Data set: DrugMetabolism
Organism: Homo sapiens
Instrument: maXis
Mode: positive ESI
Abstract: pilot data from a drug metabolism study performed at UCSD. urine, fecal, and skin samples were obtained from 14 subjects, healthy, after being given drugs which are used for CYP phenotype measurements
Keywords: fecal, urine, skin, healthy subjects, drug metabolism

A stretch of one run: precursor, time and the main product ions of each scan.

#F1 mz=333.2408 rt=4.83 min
#m/z	I
135.0028	5
170.9626	6
240.2744	5
274.8772	7
285.1285	6
297.1192	5
308.8935	4
314.2753	6
333.2432	100

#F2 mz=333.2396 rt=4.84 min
#m/z	I
98.9883	8
117.9492	12
198.1377	5
217.1455	9
236.1761	5
240.2709	6
293.1689	8
295.2618	10
296.9105	7
308.8923	8
331.1425	8
331.2188	8
333.2413	100

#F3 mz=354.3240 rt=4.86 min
#m/z	I
77.0030	15
85.1000	7
99.0610	9
122.0322	9
131.0910	17
132.0908	8
135.0845	7
147.0839	12
167.1233	11
227.1484	7
251.2753	9
290.7997	9
295.2793	32
306.1448	9
313.2955	26
315.2951	7
331.3022	100
332.3115	15
338.3407	7
343.2686	11
349.3258	9
354.3230	21

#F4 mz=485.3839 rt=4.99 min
#m/z	I
109.1031	96
141.1278	51
149.1313	84
157.0812	55
165.1363	51
178.1333	57
235.1702	52
245.1877	59
275.2408	49
296.8260	51
299.2593	57
303.2321	49
307.9057	51
319.2674	55
337.2497	51
389.3263	49
397.3662	81
414.3416	51
423.3582	64
427.2831	52
449.3590	100
465.3642	70

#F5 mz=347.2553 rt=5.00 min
#m/z	I
150.9331	7
155.9994	10
194.9965	4
212.9475	7
275.1490	13
286.8610	5
302.0204	10
314.2063	7
315.7436	8
328.3235	8
331.2608	6
347.2576	100

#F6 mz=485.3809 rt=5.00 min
#m/z	I
179.1519	32
189.1139	28
201.1325	31
217.1545	31
237.1148	34
246.2375	33
263.2382	34
265.2545	27
277.1877	26
289.2500	27
319.2653	33
325.2735	40
338.2505	36
339.2489	52
347.2783	33
353.2926	27
356.2863	32
387.3284	31
403.3532	34
423.3467	41
431.3598	34
482.3583	100

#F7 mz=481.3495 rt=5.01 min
#m/z	I
136.0098	10
160.1205	11
195.1403	12
237.1852	18
253.2435	9
266.8463	10
299.1678	10
299.2734	11
300.7944	10
305.2482	18
318.7923	9
339.2582	27
415.3562	10
417.3291	13
418.7744	10
445.3306	19
447.3500	10
465.3527	18
467.3795	23
478.4042	13
479.3369	28
481.3527	100

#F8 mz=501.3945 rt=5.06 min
#m/z	I
107.0861	12
184.8882	14
191.1537	12
223.1714	22
246.2252	14
258.1900	12
277.2219	13
294.2493	14
331.3051	14
335.2232	23
367.2128	12
389.3058	12
406.3084	12
407.3270	14
418.7165	13
459.2138	13
461.3523	16
482.3613	13
487.3701	15
498.3717	15
499.3484	24
501.4015	100

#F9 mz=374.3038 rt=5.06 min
#m/z	I
145.0688	12
196.9548	7
199.1075	8
199.1502	7
213.2032	6
256.2404	8
277.2155	9
332.1926	7
332.3070	9
355.2985	7
359.3274	5
372.3013	7
374.3062	100

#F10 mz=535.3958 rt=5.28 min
#m/z	I
110.1038	10
147.0640	10
147.1187	12
167.1447	10
195.0495	8
220.1327	11
245.2242	9
267.1913	11
297.0469	9
336.2467	14
339.2472	93
340.2560	33
343.2545	14
461.4076	11
517.4011	9
519.4023	20
520.3992	9
532.3763	16
533.2274	11
533.2623	10
533.2938	9
535.4014	100

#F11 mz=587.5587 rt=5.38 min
#m/z	I
155.0827	12
170.9919	8
203.0271	7
227.0413	6
283.1327	9
349.2682	8
352.9423	8
400.3205	7
415.6844	10
417.3207	8
427.2119	9
432.6853	8
447.2990	9
504.2665	8
529.3217	7
537.4476	7
550.3713	8
559.8443	8
561.3464	11
573.2276	11
585.2693	8
587.5529	100

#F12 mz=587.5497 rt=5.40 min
#m/z	I
95.0933	8
118.0883	6
171.1194	6
180.1504	5
185.0122	8
300.1340	9
305.1703	6
305.2411	5
339.2440	6
391.3158	5
412.7536	7
433.3194	7
498.2934	6
521.2402	6
555.4434	7
566.3898	8
570.4354	5
571.4507	5
573.4471	7
584.3948	6
584.4365	6
587.5535	100

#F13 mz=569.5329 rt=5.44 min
#m/z	I
83.0844	1
157.0834	1
163.0745	1
163.1062	1
239.2382	2
300.3093	2
332.3048	2
339.2460	1
357.3572	2
391.3177	1
525.3218	2
527.3006	1
533.4639	2
535.3268	3
536.3348	2
537.3871	1
545.3240	1
551.5289	4
552.5219	2
566.5637	4
567.3907	3
569.5325	100

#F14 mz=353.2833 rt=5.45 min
#m/z	I
75.0252	9
84.0886	9
113.0757	10
117.0733	12
127.1095	9
157.1102	8
189.0056	19
199.0023	7
295.2794	15
296.2864	9
313.2956	53
329.3235	8
331.1845	9
331.3026	100
332.2946	15
332.3247	14
333.2130	8
337.2661	7
349.1885	13
349.3131	9
351.1689	9
353.2795	70

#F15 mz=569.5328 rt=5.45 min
#m/z	I
101.0714	5
111.0799	5
157.0842	4
225.1057	4
255.0166	4
283.2832	4
293.2475	9
325.2901	4
405.3759	5
407.0204	4
407.3101	6
526.3137	6
527.4336	4
533.3214	4
535.3303	10
551.5236	8
553.3267	4
566.5743	9
567.2322	4
567.4649	6
567.5832	5
569.5312	100

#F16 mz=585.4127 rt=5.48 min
#m/z	I
80.9446	19
82.9477	14
90.9750	13
159.1150	16
189.1586	15
227.0241	13
229.1895	20
255.0813	13
299.1396	38
300.1174	18
339.2419	17
361.2329	100
361.3341	25
362.2358	35
364.3305	17
391.3242	15
452.2785	19
453.3465	16
503.2670	16
511.3587	17
543.2884	15
583.3401	41

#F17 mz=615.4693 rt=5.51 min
#m/z	I
86.1043	17
133.1024	21
196.9734	21
217.1299	22
282.2405	21
335.2141	16
339.3114	19
347.9805	19
355.2227	18
360.3304	19
381.3018	18
396.2738	19
407.1743	21
443.2093	18
455.3137	17
461.7544	15
569.4344	22
575.3106	22
577.3182	22
581.5167	17
613.3505	38
613.4388	100

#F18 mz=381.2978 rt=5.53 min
#m/z	I
80.9492	7
142.0696	7
191.1741	10
209.0792	6
216.0126	4
217.0042	5
288.0640	5
321.3180	3
324.3413	5
338.3331	5
338.3797	4
340.1871	3
343.0537	8
361.1572	4
363.3217	4
364.3184	3
379.2084	4
379.2864	5
381.3026	100

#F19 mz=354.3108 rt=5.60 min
#m/z	I
101.0398	10
111.0646	12
113.0755	21
114.0758	11
129.0724	13
131.0911	23
147.0840	9
155.1005	11
171.1138	9
190.9017	9
191.1417	10
223.1017	7
240.1572	7
259.8656	8
271.2490	12
310.3107	12
313.2888	14
330.2912	9
331.2032	8
331.3038	100
332.3090	9
349.3154	14

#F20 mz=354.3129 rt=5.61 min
#m/z	I
75.0256	10
77.0037	7
82.9370	11
109.0994	16
111.1193	8
117.0754	16
125.1357	8
127.0938	6
131.0871	9
147.0869	14
161.0965	8
209.0812	7
248.2274	7
264.2059	7
295.2859	12
295.7872	8
304.2693	6
313.2889	42
330.8889	6
331.3044	100
332.3017	13
335.3247	9

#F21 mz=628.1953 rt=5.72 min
#m/z	I
223.0606	81
224.0678	11
225.0222	10
227.0423	12
231.2206	11
267.9955	11
281.0508	20
285.0100	27
297.0807	14
298.0782	15
304.1127	10
331.1039	16
355.0669	100
356.0701	24
371.1015	96
372.1032	23
373.1039	31
391.2017	11
429.0897	19
445.1320	15
446.1206	9
625.0347	12

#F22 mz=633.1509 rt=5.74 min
#m/z	I
82.9347	2
225.0532	3
283.0482	3
283.2665	2
284.1619	2
297.0894	3
298.0853	2
337.1585	2
356.0685	2
357.0683	4
371.1086	3
372.0988	3
373.1110	3
445.1239	2
445.9475	2
447.1179	3
458.6905	2
462.9601	3
614.5049	2
617.3994	2
629.8948	2
633.1506	100

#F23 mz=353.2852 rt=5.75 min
#m/z	I
77.0029	22
83.0837	52
95.0142	43
103.0568	29
113.0790	61
113.1293	34
117.0723	45
131.0678	27
145.1066	30
147.0811	20
164.0766	26
196.1704	22
223.1677	22
245.2305	45
249.2530	22
279.1650	36
289.0647	30
307.0753	22
311.1386	25
313.2897	40
331.3042	100
332.3005	65

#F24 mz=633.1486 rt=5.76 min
#m/z	I
199.0542	7
225.0597	7
324.1049	7
331.0993	36
332.0547	9
332.0979	34
333.1053	8
343.0162	11
343.1022	26
344.1073	13
345.2737	7
357.0652	10
446.0764	7
503.3937	7
520.4426	9
594.3478	7
603.1622	8
621.4434	8
630.2516	29
631.1639	8
631.4643	21
633.1482	100

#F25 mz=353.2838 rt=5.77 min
#m/z	I
75.0281	7
209.0757	6
224.1285	12
292.2306	9
294.1751	10
311.0315	10
313.3026	19
331.2727	7
331.3091	36
332.3098	16
338.3580	5
339.2361	5
353.2871	100

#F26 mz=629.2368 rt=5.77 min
#m/z	I
255.1105	8
283.1067	5
285.2386	5
286.1258	5
299.1412	10
309.1109	6
314.1559	6
319.2294	6
321.2512	7
331.0310	5
331.1039	100
332.1072	31
333.1076	11
343.1032	67
354.2392	5
371.1041	7
372.1013	6
392.3029	6
457.4067	7
626.3663	6
627.4418	10
629.2419	84

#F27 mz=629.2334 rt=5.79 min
#m/z	I
91.0584	6
139.1507	6
150.8506	6
297.0827	9
321.1189	5
331.1037	100
332.1022	37
343.1013	48
343.2223	5
344.1113	8
349.1072	7
354.1153	5
371.1058	12
429.3239	6
449.3852	5
519.4176	5
537.1785	5
596.2199	5
625.3027	8
627.2935	5
627.4521	9
629.2366	41

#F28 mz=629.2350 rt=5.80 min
#m/z	I
80.9469	6
194.0262	7
207.0314	5
221.1127	5
266.0221	5
284.2633	5
309.1280	5
331.1045	100
332.1143	5
338.1718	5
343.1011	11
344.1006	7
355.0674	5
357.0633	8
361.1125	5
371.9159	5
391.3082	5
539.3882	5
561.9426	5
585.6654	8
626.0412	5
629.2277	34

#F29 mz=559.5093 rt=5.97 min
#m/z	I
80.9482	9
198.0346	11
239.1987	10
273.2079	12
283.0254	11
284.8100	10
287.1629	11
287.2407	9
339.2532	9
342.7767	9
372.9073	10
376.8764	9
439.6885	11
443.1837	11
498.3614	9
498.4016	14
499.4061	9
501.8731	9
521.4459	9
523.3103	9
557.4093	11
559.5164	100

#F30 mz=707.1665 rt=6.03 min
#m/z	I
129.9377	5
190.9026	7
205.0044	7
222.0819	6
223.0615	7
224.0606	6
225.0491	5
283.0301	4
306.1457	4
371.1004	11
382.8084	5
431.1929	4
435.8550	6
445.9810	4
448.1413	7
472.6852	8
525.8672	5
541.1376	5
637.4433	5
657.9670	5
664.9647	6
707.1693	100

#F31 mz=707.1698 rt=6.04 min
#m/z	I
149.0420	2
241.9957	2
296.8636	1
298.0858	1
299.0783	2
354.0724	1
355.0687	2
356.0778	2
357.0756	4
371.1052	2
372.1006	3
373.0965	5
374.0995	2
429.0847	2
437.2327	1
445.1055	1
447.1158	4
448.1190	1
692.5954	2
703.5261	2
705.5142	2
707.1704	100

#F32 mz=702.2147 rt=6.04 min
#m/z	I
149.0448	16
223.0660	22
224.0673	13
225.0446	15
225.0663	14
226.0483	12
281.0530	25
285.0103	11
341.0206	11
355.0720	100
356.0654	13
357.0842	12
359.0219	18
362.0258	12
371.1004	69
372.1023	19
373.1092	18
429.0942	20
430.0932	14
445.1173	19
446.1095	18
462.7289	10

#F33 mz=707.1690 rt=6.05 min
#m/z	I
90.9735	2
149.0477	3
223.0623	3
224.0631	2
225.0575	3
269.0106	2
283.0453	2
322.8942	2
355.0654	3
356.0630	2
358.0753	2
369.7934	2
371.1012	2
373.1050	4
374.0951	2
430.0813	3
431.0824	3
431.1133	2
447.1119	2
448.1304	3
620.8819	2
707.1709	100

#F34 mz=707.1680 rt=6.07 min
#m/z	I
220.0842	3
266.2159	2
266.9933	2
274.2820	2
356.0695	2
357.0727	4
366.8177	2
373.0936	5
374.1004	6
402.7357	2
407.2106	2
421.9239	3
430.8200	2
432.0816	4
456.1009	2
467.3736	2
521.1312	2
535.8344	3
536.9660	2
559.5266	3
704.7491	2
707.1676	100

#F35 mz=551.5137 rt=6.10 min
#m/z	I
80.9490	81
126.0258	86
155.1106	49
198.8574	40
200.1047	49
281.9529	41
284.2896	40
286.9138	49
295.2722	58
299.3029	76
300.3184	41
313.2735	41
326.9279	41
389.1568	40
507.4653	48
508.7916	39
512.8334	45
517.4481	41
517.4758	39
517.8231	41
518.7532	49
535.5242	100

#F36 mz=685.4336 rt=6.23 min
#m/z	I
90.9753	7
153.1180	10
216.1015	8
216.9239	12
222.1073	7
223.9888	7
340.7764	6
349.1678	8
371.8226	8
400.7603	8
410.7628	8
414.7467	7
415.2265	8
416.8640	8
436.9899	8
437.1966	6
564.5937	8
624.4935	6
636.3640	6
668.1064	7
682.2842	7
685.4416	100

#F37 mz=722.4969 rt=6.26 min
#m/z	I
158.9636	5
223.8866	5
285.8210	5
293.2476	6
343.7703	9
343.8720	5
353.2723	5
353.7922	6
358.7805	6
369.7896	6
439.2129	5
551.3259	9
555.8883	5
556.8145	5
607.3926	9
612.1356	5
657.3979	5
663.4568	24
679.1689	5
685.4392	100
685.7274	5
686.4395	30

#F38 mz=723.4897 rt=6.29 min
#m/z	I
187.8943	1
301.9886	3
344.2326	2
439.1974	5
475.9696	1
496.2742	4
551.3260	6
552.3378	2
553.3416	3
607.3846	8
608.4133	3
663.4521	13
664.4564	3
665.4655	2
670.3378	1
674.2170	2
685.3522	2
685.4359	100
686.3145	2
686.4390	37
687.4395	2
721.4906	1

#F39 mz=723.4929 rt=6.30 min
#m/z	I
148.9845	2
262.8281	1
357.4133	1
439.2080	3
485.1222	2
495.2654	5
495.5510	2
496.2756	3
551.3349	5
579.0242	2
607.3995	5
608.3311	2
608.3776	3
663.4593	15
664.4542	8
665.4626	3
684.3199	2
685.3589	2
685.4347	100
686.4390	27
687.4608	7
703.4412	4

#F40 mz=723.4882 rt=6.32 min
#m/z	I
158.9978	2
327.0777	2
329.8315	2
383.1330	2
495.2711	3
496.2639	3
531.1004	2
551.3270	9
552.3315	2
607.3886	10
608.3989	6
609.3956	3
610.4128	2
663.4523	13
664.1064	2
664.4624	3
665.4669	2
685.4358	100
686.3365	2
686.4402	33
687.4351	4
703.4573	1

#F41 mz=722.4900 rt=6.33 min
#m/z	I
165.9240	2
206.8912	2
314.2147	2
384.7467	2
494.2734	2
495.2590	4
495.2884	6
496.2734	2
534.3979	2
551.3286	13
552.3378	3
558.5262	2
607.3911	10
608.4044	5
609.3907	4
663.4545	34
664.4659	13
665.4511	3
665.4862	3
685.4371	100
685.5358	2
686.4388	35

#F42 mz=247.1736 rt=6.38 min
#m/z	I
80.9457	5
124.0868	100
124.8491	4
125.0464	3
125.0888	11
126.0361	3
148.0862	8
162.9023	4
165.1140	7
180.9528	2
189.1145	4

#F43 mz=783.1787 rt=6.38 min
#m/z	I
123.0311	8
124.0873	9
306.8643	7
343.0253	9
352.8002	7
372.0718	7
373.0877	7
405.0295	6
425.8266	8
444.1456	6
495.2692	7
534.0823	7
585.5139	7
593.5734	6
609.6754	7
613.3253	6
650.5765	6
663.4567	7
683.5602	8
776.2130	7
781.1895	100
783.1855	63

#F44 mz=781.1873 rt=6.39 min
#m/z	I
254.8291	4
282.0508	4
283.0500	4
297.0821	6
299.0687	4
299.0881	4
355.0733	13
356.0651	7
371.0977	4
372.1082	5
373.1003	12
374.0955	4
393.2004	3
430.0852	4
431.0855	6
443.1433	4
445.1185	4
446.1237	5
448.1269	4
466.1225	4
663.4512	4
781.1884	100

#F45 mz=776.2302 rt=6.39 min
#m/z	I
117.1125	19
223.0639	56
224.0645	16
225.0432	30
267.0004	36
281.0488	29
299.0561	34
300.0664	15
341.0136	32
355.0712	76
356.0699	23
357.0660	16
359.0280	62
360.0308	15
371.1008	100
372.1021	47
396.9182	16
429.0825	28
429.1116	19
437.2196	23
445.1134	63
503.1121	21

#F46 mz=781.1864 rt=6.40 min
#m/z	I
184.8905	3
223.0557	3
289.0189	3
299.0603	4
300.0645	4
341.0128	5
355.0717	5
356.0703	8
357.0664	6
361.0152	3
371.1035	10
372.0983	6
373.0967	9
429.0822	3
431.0807	3
432.0885	3
446.1210	5
447.1149	3
505.1102	4
507.0945	3
607.3886	3
781.1898	100

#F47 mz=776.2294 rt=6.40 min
#m/z	I
223.0617	37
274.8847	13
281.0510	34
285.0080	21
297.0838	51
298.0875	12
299.0607	47
341.0143	24
355.0677	100
356.0703	13
357.0740	14
358.0582	12
359.0261	28
371.0993	81
372.1010	21
373.0991	16
374.0885	14
429.0833	31
430.0898	27
445.1176	69
504.1044	13
519.1341	14

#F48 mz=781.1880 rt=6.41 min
#m/z	I
188.9259	3
223.0682	4
225.0481	6
268.0018	3
281.0529	3
297.0816	4
311.9589	3
341.0175	4
355.0695	8
356.0690	4
357.0715	7
372.1069	7
373.0979	3
374.0977	4
384.1425	3
430.0809	11
503.1128	4
504.1090	3
505.1042	4
743.1901	4
778.2162	3
781.1851	100

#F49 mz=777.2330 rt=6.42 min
#m/z	I
223.0644	35
239.0988	13
281.0517	15
297.0807	15
299.0590	20
300.0638	24
341.0218	25
355.0683	100
356.0716	44
357.0674	33
359.0320	49
371.1039	74
372.0958	57
380.1505	13
424.8144	24
429.0849	27
430.0902	13
445.1153	44
445.2662	15
446.1099	37
503.1115	19
611.4140	15

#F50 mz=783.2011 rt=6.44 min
#m/z	I
96.1121	10
107.9684	10
175.0331	9
242.8461	8
243.8517	10
272.0355	7
285.8489	7
295.0651	7
351.8856	8
426.7537	9
437.6791	9
447.6930	10
467.3889	12
546.1541	9
566.6701	8
607.4000	8
626.5172	8
664.4474	8
724.5065	8
765.5148	14
781.1810	100
781.4815	8

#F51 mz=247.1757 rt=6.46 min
#m/z	I
80.9474	14
90.9740	6
124.0872	100
125.0773	5
156.0844	6
163.9533	5
165.1129	5
221.1832	5
235.8879	6
240.8735	5

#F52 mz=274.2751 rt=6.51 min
#m/z	I
80.9462	5
107.9707	9
202.2148	8
227.0300	13
233.8842	9
255.2423	11
257.0338	13
258.1830	12
274.2727	100

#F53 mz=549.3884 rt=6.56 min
#m/z	I
83.1197	29
118.9732	33
148.9378	31
184.8931	39
190.8998	26
206.8975	49
208.8916	26
229.1766	28
240.0122	32
241.0974	28
245.9575	26
249.8930	25
292.9473	37
332.9291	28
390.1877	27
431.2024	36
491.2453	31
506.0190	25
525.4059	31
533.5018	25
546.4380	29
549.3811	100

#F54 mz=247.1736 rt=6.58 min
#m/z	I
80.9480	18
82.9417	7
90.9764	7
107.0596	6
124.0854	100
125.0869	5
148.0861	7
165.1128	18
166.9570	7
191.0209	5
204.8607	9
206.1381	8
240.8720	4

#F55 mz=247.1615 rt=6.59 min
#m/z	I
80.9479	15
90.9772	8
118.9639	9
119.9760	8
124.0866	100
125.0910	11
129.9377	5
148.0854	14
163.9624	6
165.1137	12
207.1562	11

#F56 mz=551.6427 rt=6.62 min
#m/z	I
129.9601	62
159.0138	67
180.8768	46
196.8662	52
206.8890	69
252.9010	56
264.8501	56
296.2550	54
300.3460	48
315.1870	60
336.3608	63
338.0111	100
340.2573	58
344.7195	60
354.2672	75
381.2986	56
399.4049	56
439.1615	54
469.0051	96
497.5040	69
548.4321	60
549.3699	100

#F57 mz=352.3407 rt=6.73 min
#m/z	I
83.0855	9
87.0619	5
97.1017	3
115.0914	5
119.0939	7
139.1508	6
145.1014	5
159.1213	5
161.1374	8
167.1783	3
199.1849	4
203.1673	4
216.9245	13
236.9860	4
279.0595	4
279.0923	4
291.1121	4
324.0549	4
329.3270	100
330.3267	12
343.3018	4
352.3411	35

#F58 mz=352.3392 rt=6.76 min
#m/z	I
75.0254	9
82.9429	6
85.0514	8
87.0650	10
89.0616	5
98.1046	7
101.0815	5
107.9631	6
118.0806	5
124.0873	5
145.1029	5
176.9734	6
191.0641	5
203.1758	7
216.0980	6
217.1979	9
327.7366	5
329.3244	100
329.4062	5
330.3240	18
347.3406	8
352.3423	39

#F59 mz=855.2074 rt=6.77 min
#m/z	I
80.9458	9
225.0467	9
231.9359	9
299.0736	12
301.0597	12
355.0717	28
356.0658	10
357.0624	21
357.1515	9
360.0253	12
361.0281	9
372.1031	10
373.1104	11
394.8004	10
429.1013	9
430.0958	8
447.1138	16
505.1125	12
520.8122	9
657.1481	10
764.4343	9
855.1996	100

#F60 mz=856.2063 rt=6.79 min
#m/z	I
223.0602	8
223.0927	7
224.0645	10
225.0370	6
256.8287	7
285.0146	6
297.0827	7
297.8460	7
299.0611	9
301.0631	9
329.0252	6
332.1526	6
355.0732	16
356.0729	19
357.0712	15
371.0997	17
372.1120	7
373.0878	12
431.0764	9
447.1237	12
578.1176	6
856.2036	100
